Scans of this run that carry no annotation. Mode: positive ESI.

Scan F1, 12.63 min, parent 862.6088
264.2678  100 / 520.5078  37 / 265.2727  18 / 282.2785  12 / 521.5117  12 / 252.2667  10 / 502.5008  8 / 844.6119  4 / 503.5027  4

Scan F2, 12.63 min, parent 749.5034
309.2417  100 / 335.2563  58 / 587.4703  23 / 336.2653  19 / 261.2200  17 / 217.1946  15 / 133.1003  15 / 310.2441  13 / 173.1351  12 / 235.2079  12 / 333.2422  12 / 147.1149  11 / 123.1137  10 / 215.1837  10

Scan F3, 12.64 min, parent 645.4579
389.2289  100 / 333.2016  75 / 277.1736  74 / 137.0560  68 / 295.1923  30 / 291.1745  30 / 390.2188  26 / 109.0982  25 / 483.4431  25 / 95.0841  24 / 149.0965  24 / 123.0828  23 / 83.0880  23 / 334.2213  23

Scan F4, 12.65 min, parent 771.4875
493.2761  100 / 519.2924  46 / 494.2802  26 / 520.2944  15 / 309.2430  9 / 491.2586  5 / 335.2591  5

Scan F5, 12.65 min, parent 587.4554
309.2408  100 / 569.4566  79 / 149.1311  72 / 335.2570  71 / 261.2184  64 / 135.1152  58 / 495.4206  54 / 147.1161  53 / 173.1317  48 / 133.0995  46 / 145.1013  45 / 337.2753  42 / 119.0840  41 / 121.0984  40

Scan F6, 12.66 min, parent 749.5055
309.2420  100 / 335.2566  63 / 261.2231  28 / 587.4675  27 / 307.2248  18 / 95.0856  17 / 336.2592  16 / 173.1328  14 / 310.2455  13 / 147.1138  11 / 588.4669  11 / 121.0997  11 / 135.1152  11 / 337.2737  10

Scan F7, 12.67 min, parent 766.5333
309.2401  100 / 335.2590  77 / 337.2727  47 / 307.2255  36 / 261.2210  34 / 569.4561  33 / 310.2475  32 / 336.2609  18 / 493.2797  16 / 233.1889  14 / 184.0725  14 / 277.2134  13 / 95.0799  12 / 161.1338  11

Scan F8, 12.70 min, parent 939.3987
771.5027  100 / 772.5046  31 / 773.5034  14 / 491.2424  6 / 771.3674  5 / 493.2771  5 / 937.7176  5 / 135.1093  4 / 393.2235  4

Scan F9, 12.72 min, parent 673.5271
355.2649  100 / 309.2565  92 / 337.2516  52 / 356.2641  49 / 245.1568  29 / 145.0997  19 / 338.2555  15 / 149.1305  13 / 319.2390  11 / 201.1611  11 / 227.1414  10 / 310.2642  10 / 207.1311  10 / 243.1769  10

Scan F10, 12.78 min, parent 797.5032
519.2919  100 / 520.2963  24 / 335.2565  9 / 184.0723  8 / 336.2593  5 / 521.2998  5

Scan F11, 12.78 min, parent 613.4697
335.2570  100 / 261.2205  71 / 259.2067  62 / 337.2697  54 / 173.1302  36 / 147.1148  33 / 135.1153  31 / 201.1611  31 / 595.4675  29 / 109.0996  24 / 121.0991  24 / 336.2561  22 / 161.1326  22 / 131.0838  22

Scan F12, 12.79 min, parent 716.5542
536.5006  100 / 537.5073  42 / 282.2797  27 / 554.5184  22 / 272.2572  17 / 264.2673  14 / 121.0978  10 / 247.2412  9 / 300.2832  7 / 109.0978  6 / 262.2556  6 / 283.2819  6 / 555.5189  6 / 497.2744  5

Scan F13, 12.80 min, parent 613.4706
335.2581  100 / 261.2199  61 / 337.2737  49 / 147.1160  45 / 259.2044  43 / 109.1009  42 / 133.1002  41 / 159.1158  41 / 595.4696  41 / 145.1005  39 / 173.1315  37 / 121.0991  33 / 135.1162  31 / 119.0855  31

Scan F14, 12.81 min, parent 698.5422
262.2525  100 / 263.2554  19 / 280.2641  14 / 518.4942  9 / 250.2508  8 / 500.4794  5

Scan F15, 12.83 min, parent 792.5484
335.2579  100 / 261.2192  26 / 336.2616  21 / 184.0734  17 / 519.2937  12 / 337.2695  11 / 149.1341  7 / 595.4720  7 / 596.4747  6 / 109.1012  6 / 262.2258  6 / 121.1007  6 / 259.2006  5 / 613.4851  5

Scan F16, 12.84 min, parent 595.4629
310.3101  100 / 327.3375  34 / 309.3212  24 / 311.3088  19 / 312.3235  18 / 95.0852  10 / 131.0828  9 / 328.3382  7 / 109.0981  7 / 539.4488  6 / 261.2146  6 / 313.3248  6 / 282.2805  5 / 161.1323  5

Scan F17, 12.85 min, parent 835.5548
335.2575  100 / 261.2207  30 / 184.0719  28 / 336.2579  19 / 613.4803  10 / 133.1008  9 / 337.2730  9 / 159.1155  8 / 109.0993  7 / 335.2074  5 / 135.1146  5 / 95.0793  4 / 595.4841  4 / 119.0840  4

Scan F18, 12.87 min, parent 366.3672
284.2936  100 / 285.2997  26 / 284.2565  9 / 135.1144  7 / 123.0783  5

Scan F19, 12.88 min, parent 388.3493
122.0931  100 / 107.0727  14 / 123.0967  12 / 108.0755  10 / 149.0246  7 / 106.0603  6

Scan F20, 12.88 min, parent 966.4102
797.5139  100 / 798.5237  48 / 799.5273  15 / 519.2911  6 / 800.5184  4

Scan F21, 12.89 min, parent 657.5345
357.2798  100 / 358.2773  21 / 265.2506  20 / 109.1029  12 / 147.1201  12 / 243.2144  11 / 201.1639  10 / 229.1932  10 / 655.4421  9 / 261.1837  9 / 221.1480  8 / 655.5148  8 / 654.4841  8 / 209.1511  8

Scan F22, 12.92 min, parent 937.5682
797.5139  100 / 659.3615  97 / 681.3460  78 / 798.5117  55 / 660.3683  46 / 519.2988  27 / 682.3564  23 / 347.0821  21 / 661.3674  20 / 775.5208  20 / 335.2717  19 / 314.2697  16 / 776.5317  15 / 799.5071  14

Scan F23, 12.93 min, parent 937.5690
659.3608  100 / 681.3517  36 / 660.3624  22 / 682.3483  18 / 797.5170  17 / 798.5236  17 / 775.5290  12 / 313.2742  11 / 776.5405  10 / 661.3729  10 / 335.2601  8 / 314.2813  7 / 683.3559  6 / 799.5240  6

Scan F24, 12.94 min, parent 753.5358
313.2734  100 / 335.2576  45 / 261.2207  26 / 314.2776  21 / 336.2603  11 / 573.4819  10 / 109.0992  9 / 627.4585  8 / 317.2467  8 / 149.1306  7 / 574.4937  7 / 243.2141  5 / 591.4965  5 / 314.2514  5

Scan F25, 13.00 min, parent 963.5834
683.3585  100 / 335.2571  75 / 313.2708  72 / 684.3678  46 / 337.2774  32 / 338.2754  29 / 336.2547  29 / 123.1176  28 / 573.4805  28

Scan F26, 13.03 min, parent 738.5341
625.4366  100 / 627.4542  61 / 259.1984  42 / 736.5489  37 / 237.1107  34 / 313.2732  31 / 626.4555  26 / 558.4871  23 / 180.1029  23 / 136.1233  23 / 277.1783  23 / 735.5451  23 / 195.1508  22 / 171.0816  22

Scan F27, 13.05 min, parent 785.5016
184.0718  100 / 185.0756  6 / 519.2879  5

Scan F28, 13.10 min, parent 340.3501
338.3494  100 / 256.2631  74 / 209.0767  67 / 97.0997  64 / 93.0655  47 / 84.0886  46 / 123.0844  46 / 97.0604  45 / 296.3268  44 / 109.1003  43 / 163.1438  43 / 98.0978  42 / 123.1163  41 / 320.2296  41

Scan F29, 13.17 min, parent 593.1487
310.3093  100 / 299.0678  36 / 285.0132  26 / 355.0708  22 / 311.3084  22 / 239.0951  18 / 327.3329  17 / 167.0512  15 / 309.3214  15 / 225.0440  14 / 313.2738  13 / 300.0617  12 / 286.0112  10 / 301.0585  9

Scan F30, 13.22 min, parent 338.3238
97.1004  100 / 107.0807  78 / 256.2513  74 / 112.1174  68 / 242.2493  64 / 102.0895  61 / 121.0998  60 / 123.1158  55 / 170.1537  50 / 322.3222  47 / 135.1159  42 / 93.0668  40 / 153.1365  40 / 128.1448  37

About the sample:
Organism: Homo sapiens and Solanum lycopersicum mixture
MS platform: maXis
Preparation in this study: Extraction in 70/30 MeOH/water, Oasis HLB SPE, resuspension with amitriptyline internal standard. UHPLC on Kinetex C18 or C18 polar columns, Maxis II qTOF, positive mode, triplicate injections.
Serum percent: 0
Material: mixture of human serum (NIST SRM 1950), human fecal extracts and tomato seedling extract
Extract: 70/30 methanol/water, SPE Oasis HLB
Data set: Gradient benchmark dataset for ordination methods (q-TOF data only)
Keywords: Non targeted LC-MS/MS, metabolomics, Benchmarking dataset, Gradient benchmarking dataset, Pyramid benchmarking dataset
